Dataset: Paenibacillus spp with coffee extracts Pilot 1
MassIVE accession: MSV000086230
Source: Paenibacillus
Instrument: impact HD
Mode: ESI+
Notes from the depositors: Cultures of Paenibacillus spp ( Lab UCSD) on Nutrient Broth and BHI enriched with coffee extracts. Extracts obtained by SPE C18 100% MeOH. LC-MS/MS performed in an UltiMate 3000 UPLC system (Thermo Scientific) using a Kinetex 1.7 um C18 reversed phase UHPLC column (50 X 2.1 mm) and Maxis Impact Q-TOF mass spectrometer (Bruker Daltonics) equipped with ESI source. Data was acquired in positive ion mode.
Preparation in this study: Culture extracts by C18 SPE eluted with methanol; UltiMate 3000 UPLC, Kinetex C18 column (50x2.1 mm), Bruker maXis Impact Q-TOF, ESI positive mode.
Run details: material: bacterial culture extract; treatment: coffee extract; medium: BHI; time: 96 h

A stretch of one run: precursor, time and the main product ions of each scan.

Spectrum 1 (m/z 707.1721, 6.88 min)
707.171   100
551.323   9
184.864   8
214.946   5
495.260   5
346.780   5
242.830   5
228.962   5
266.877   4
186.969   3
607.397   3
226.859   3
104.955   3
424.756   3
664.455   3
268.982   3
608.397   3
663.455   3
284.801   3
209.925   3
373.078   2

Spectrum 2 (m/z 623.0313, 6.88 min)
623.031   100
540.003   88
558.017   32
477.986   28
475.990   21
331.941   19
455.983   18
393.961   17
184.863   13
228.962   12
413.969   12
415.964   10
541.008   9
351.946   8
352.934   7
353.949   7
274.919   5
269.920   5
287.932   5
125.959   5
289.928   4
291.926   4

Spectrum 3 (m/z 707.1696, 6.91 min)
707.171   100
184.863   9
346.776   8
607.388   7
495.263   6
228.964   6
551.331   5
186.967   4
608.393   4
663.460   4
324.799   3
519.259   3
308.868   3

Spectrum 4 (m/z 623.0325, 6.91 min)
623.030   100
540.004   99
477.986   45
558.016   36
393.962   28
455.983   27
413.969   26
475.989   25
331.941   21
415.965   16
184.863   13
351.948   12
228.963   10
353.947   9
541.005   9
269.921   9
457.973   8
289.928   8
395.957   7
204.952   7
373.955   7
287.933   6

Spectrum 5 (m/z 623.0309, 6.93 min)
623.031   100
540.003   94
558.012   43
477.984   39
393.962   30
455.984   26
475.986   22
184.863   16
415.966   15
351.949   14
413.968   12
228.963   11
331.942   10
541.004   9
457.979   8
289.925   8
290.913   7
456.987   7
478.979   6
266.877   6
214.946   6
329.948   6

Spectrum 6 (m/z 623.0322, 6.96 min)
540.003   100
623.033   87
477.982   38
558.014   35
393.962   21
455.981   21
475.986   19
413.970   15
331.942   14
184.865   14
415.966   11
541.008   10
351.949   10
289.926   8
228.960   7
269.918   7
457.979   6
373.950   6
395.962   5
186.937   5
329.943   5
391.964   5

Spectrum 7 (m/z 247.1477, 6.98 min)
124.053   100
148.057   35
107.024   16
165.085   8
125.058   5
184.864   4
166.983   4
149.057   3
80.906   3
83.019   3

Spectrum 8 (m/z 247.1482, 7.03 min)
124.054   100
148.058   25
107.024   13
165.087   12
184.864   6
125.058   5
83.020   5
82.905   4

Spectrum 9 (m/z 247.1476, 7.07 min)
124.053   100
148.057   22
107.024   13
165.086   10
184.864   6
83.019   3
149.059   2
189.089   2

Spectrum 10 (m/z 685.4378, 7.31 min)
685.437   100
519.258   6
520.264   1
184.863   1
228.964   1
104.955   1
186.972   1

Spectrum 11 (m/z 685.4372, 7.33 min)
685.438   100
519.259   6
520.264   2
184.864   1
104.954   1
228.962   1
268.982   1

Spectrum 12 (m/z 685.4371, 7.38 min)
685.437   100
519.258   4
520.261   2
186.968   1
266.875   1
228.963   1
104.956   1
254.963   1
184.863   1
268.977   1

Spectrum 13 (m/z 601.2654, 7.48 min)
519.258   100
520.262   33
186.972   12
104.954   8
184.862   8
521.263   5
176.039   4
172.954   4
266.875   3
598.480   3
599.505   3
193.062   2
284.799   2
132.953   2
268.981   2
262.846   2
175.006   2
128.920   2
302.844   2

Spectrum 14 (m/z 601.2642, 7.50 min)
519.258   100
520.261   40
186.970   13
184.864   8
104.957   7
521.272   6
266.876   5
196.968   4
254.963   4
176.042   3
209.922   3
172.956   3
599.479   3
148.894   2
166.982   2
185.863   2
268.980   2

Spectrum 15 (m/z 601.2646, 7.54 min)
519.259   100
520.264   34
186.968   13
104.956   10
184.866   6
254.964   6
521.256   6
268.984   6
266.873   4
228.959   3
172.952   3
343.209   2
176.037   2
599.509   2
214.950   2
436.979   2
366.808   2
187.974   2
134.974   2
308.862   2
90.938   2
222.954   2

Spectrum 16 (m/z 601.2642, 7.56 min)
519.257   100
520.262   31
186.969   9
104.956   8
184.864   7
266.875   4
176.040   4
599.536   4
521.252   4
228.962   3
196.969   3
346.780   3
284.799   3
599.388   3
226.856   2
268.983   2
185.862   2
272.952   2

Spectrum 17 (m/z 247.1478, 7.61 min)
124.053   100
148.057   23
107.024   16
165.087   6
166.979   6
125.056   6
184.866   5

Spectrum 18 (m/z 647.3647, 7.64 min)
647.362   100
186.969   10
184.861   5
228.963   4
266.874   3
104.955   3
196.966   2
172.954   2
323.134   2
268.986   2
285.791   2
334.867   2

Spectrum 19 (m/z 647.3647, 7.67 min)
647.363   100
186.969   5
104.957   4
184.864   4
254.965   3
176.039   3
266.876   2
645.528   2
268.983   2
196.970   1
214.946   1
209.920   1
172.952   1
166.981   1

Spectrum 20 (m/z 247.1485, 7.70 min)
124.053   100
148.057   25
125.057   12
165.087   9
107.024   6
184.864   6
149.058   5
166.983   3
189.089   2

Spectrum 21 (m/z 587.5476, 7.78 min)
587.548   100
519.257   17
186.969   5
520.263   5
104.955   4
184.864   2
176.039   2
254.962   2
172.952   1
585.535   1
323.150   1
585.471   1
176.994   1
268.984   1

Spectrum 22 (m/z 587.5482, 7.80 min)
587.548   100
519.256   17
520.265   4
172.951   4
184.863   3
104.956   3
186.970   2
176.040   2
585.478   2
162.023   1
71.940   1
268.988   1
585.536   1
177.030   1
204.891   1
90.936   1
284.799   1

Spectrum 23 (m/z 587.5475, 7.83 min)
587.546   100
519.258   15
104.956   6
520.258   5
186.968   4
585.531   3
184.864   3
585.457   3
474.307   3
176.038   3
172.953   2
196.968   2
266.873   2
521.269   1
175.008   1
323.148   1
90.937   1
585.340   1

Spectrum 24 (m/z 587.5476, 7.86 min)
587.547   100
519.259   13
520.261   7
186.971   6
104.956   5
176.040   4
184.863   3
585.526   2
254.963   2
585.437   2
172.951   2
474.305   2
521.265   2
176.988   1
284.803   1
196.965   1
357.135   1
64.931   1
268.979   1

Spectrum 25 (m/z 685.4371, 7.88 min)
685.436   100
519.259   3
186.972   1
104.956   1
520.259   1
647.362   1
254.964   1

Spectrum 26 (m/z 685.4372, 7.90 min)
685.438   100
519.259   3
520.259   1
186.971   1
268.982   1
608.422   1

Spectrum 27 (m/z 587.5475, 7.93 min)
587.548   100
519.259   13
585.450   8
520.258   6
104.956   4
172.953   4
186.969   3
585.539   2
176.039   2
184.865   2
196.971   2
90.935   2
162.023   1
254.959   1
166.979   1
521.271   1
132.955   1
474.309   1
156.959   1
219.076   1
191.008   1

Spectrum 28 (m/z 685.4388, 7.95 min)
685.438   100
519.259   2
186.971   1
520.262   1
104.958   1

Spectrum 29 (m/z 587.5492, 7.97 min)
587.547   100
519.257   13
585.447   6
186.972   4
176.039   4
104.956   3
585.535   3
520.264   2
172.955   2
166.979   2
90.935   1
268.981   1
254.965   1
102.978   1
521.261   1
266.874   1
123.012   1
106.930   1
437.192   1

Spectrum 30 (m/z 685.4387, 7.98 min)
685.438   100
519.260   3
186.971   1
520.261   1
104.955   1

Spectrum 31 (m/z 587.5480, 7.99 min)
587.548   100
519.257   13
585.448   9
104.956   6
186.971   5
520.263   5
172.954   4
585.532   2
176.040   2
268.983   2
184.864   1
254.966   1
166.982   1
175.010   1
176.995   1
196.975   1

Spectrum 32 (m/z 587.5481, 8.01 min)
587.547   100
519.261   18
104.956   8
585.446   8
520.262   7
186.971   4
176.039   4
184.865   2
585.534   2
90.937   2
134.970   1
175.008   1
64.934   1
80.906   1
188.990   1
579.928   1

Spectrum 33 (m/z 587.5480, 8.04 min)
587.547   100
519.258   15
585.446   6
104.954   5
520.257   5
186.971   3
585.536   2
90.936   2
176.038   2
184.861   2
254.961   1
323.144   1
172.953   1
521.261   1
64.935   1
196.972   1
187.973   1
166.984   1
156.958   1

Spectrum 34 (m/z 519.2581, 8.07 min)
519.258   100
104.956   11
186.970   7
517.362   3
184.863   3
172.953   2
438.195   2
196.971   1
272.953   1
132.961   1
176.038   1
371.154   1
353.150   1

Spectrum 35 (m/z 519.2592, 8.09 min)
519.259   100
104.957   11
186.971   8
176.039   3
517.366   3
172.954   3
123.083   2
107.930   2
438.190   2
204.896   2
176.988   1
105.957   1

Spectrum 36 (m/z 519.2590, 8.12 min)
519.257   100
104.955   13
186.969   8
437.189   2
175.008   2
172.952   2
184.867   2
176.039   2
371.154   2
268.982   2
251.120   2
123.010   2
205.018   2
516.422   1
272.956   1
123.082   1

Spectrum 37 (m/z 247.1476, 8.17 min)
124.054   100
148.058   29
107.024   19
83.020   8
166.980   6
80.907   5
165.084   5
125.060   4
162.970   4

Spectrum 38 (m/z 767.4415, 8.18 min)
685.439   100
686.440   50
687.445   15
102.091   7
519.257   6
254.965   5
268.986   4
104.957   4
186.971   3
520.255   3
703.449   3
688.460   3
228.960   2
382.997   2
222.956   2
765.417   2
184.866   2

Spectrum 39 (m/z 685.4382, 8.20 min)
685.438   100
519.257   1

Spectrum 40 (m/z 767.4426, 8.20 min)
685.438   100
686.442   45
687.443   14
102.090   9
186.971   3
519.259   3
101.035   2
703.449   2
688.453   2
268.979   1
184.865   1
765.429   1
409.250   1
704.431   1

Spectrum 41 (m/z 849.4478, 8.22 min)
685.438   100
686.443   58
687.443   10
186.971   7
104.954   5
688.433   2
703.445   2
704.448   2
172.952   1
183.067   1
268.984   1

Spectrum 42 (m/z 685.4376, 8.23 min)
685.437   100

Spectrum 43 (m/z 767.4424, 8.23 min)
685.438   100
686.440   49
687.442   12
102.090   8
688.443   2
104.956   1
703.445   1
685.361   1

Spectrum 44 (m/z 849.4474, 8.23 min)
685.437   100
686.442   48
687.446   10
186.970   5
104.955   4
688.446   2
703.444   2
268.982   2
183.066   1

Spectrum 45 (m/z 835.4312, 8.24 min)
685.437   100
686.441   46
687.441   12
173.051   5
688.456   2
726.467   2
172.952   2
175.006   1
176.040   1
703.445   1
704.449   1
90.937   1
176.989   1

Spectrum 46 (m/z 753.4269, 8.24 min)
685.437   100
686.442   52
687.443   14
88.073   9
186.969   2
688.447   2
104.955   1
268.980   1
703.441   1
519.255   1
94.027   1

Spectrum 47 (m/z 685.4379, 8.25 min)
685.438   100

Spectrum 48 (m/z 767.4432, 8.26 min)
685.437   100
686.441   52
687.443   11
102.090   9
688.446   2
703.447   1
101.034   1

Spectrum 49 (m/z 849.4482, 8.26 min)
685.438   100
686.441   51
687.446   11
186.969   5
104.955   4
688.445   1
703.446   1
704.449   1
726.461   1

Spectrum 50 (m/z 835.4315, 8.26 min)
685.438   100
686.441   54
687.445   10
173.051   3
175.009   2
104.955   1
688.449   1
176.040   1
726.465   1
703.440   1

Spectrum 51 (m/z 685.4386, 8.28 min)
685.438   100

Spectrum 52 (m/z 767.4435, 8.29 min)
685.439   100
686.442   50
687.448   10
102.091   7
688.448   2
703.445   1
101.033   1
104.956   1

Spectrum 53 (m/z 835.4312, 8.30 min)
685.439   100
686.443   50
687.448   11
173.052   3
688.450   2
176.040   2
175.007   2
172.953   1
703.452   1
104.959   1
176.989   1

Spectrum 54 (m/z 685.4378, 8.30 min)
685.438   100

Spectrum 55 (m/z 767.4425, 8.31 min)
685.438   100
686.441   47
687.443   11
102.091   5
688.441   1
703.447   1
104.957   1

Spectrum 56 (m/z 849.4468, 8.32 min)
685.437   100
686.441   50
687.445   11
186.970   5
104.956   3
688.446   2
704.450   1
703.449   1

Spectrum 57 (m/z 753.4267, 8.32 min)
685.438   100
686.441   49
687.444   11
88.072   6
703.445   2
688.445   1
519.256   1
726.469   1

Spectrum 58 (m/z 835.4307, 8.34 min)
685.437   100
686.441   49
687.445   10
173.052   3
688.448   2
175.007   2
104.956   2
176.039   2
172.956   1
176.987   1

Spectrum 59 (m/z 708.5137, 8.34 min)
551.327   100
495.261   94
607.390   65
663.452   44
552.328   43
496.268   34
608.394   29
439.196   25
664.456   20
553.334   9
665.461   8
609.393   8
440.208   6
497.264   4
383.129   3
235.970   3

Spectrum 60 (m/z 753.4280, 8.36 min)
685.438   100
686.442   49
687.444   10
88.072   5
703.444   2
688.453   2
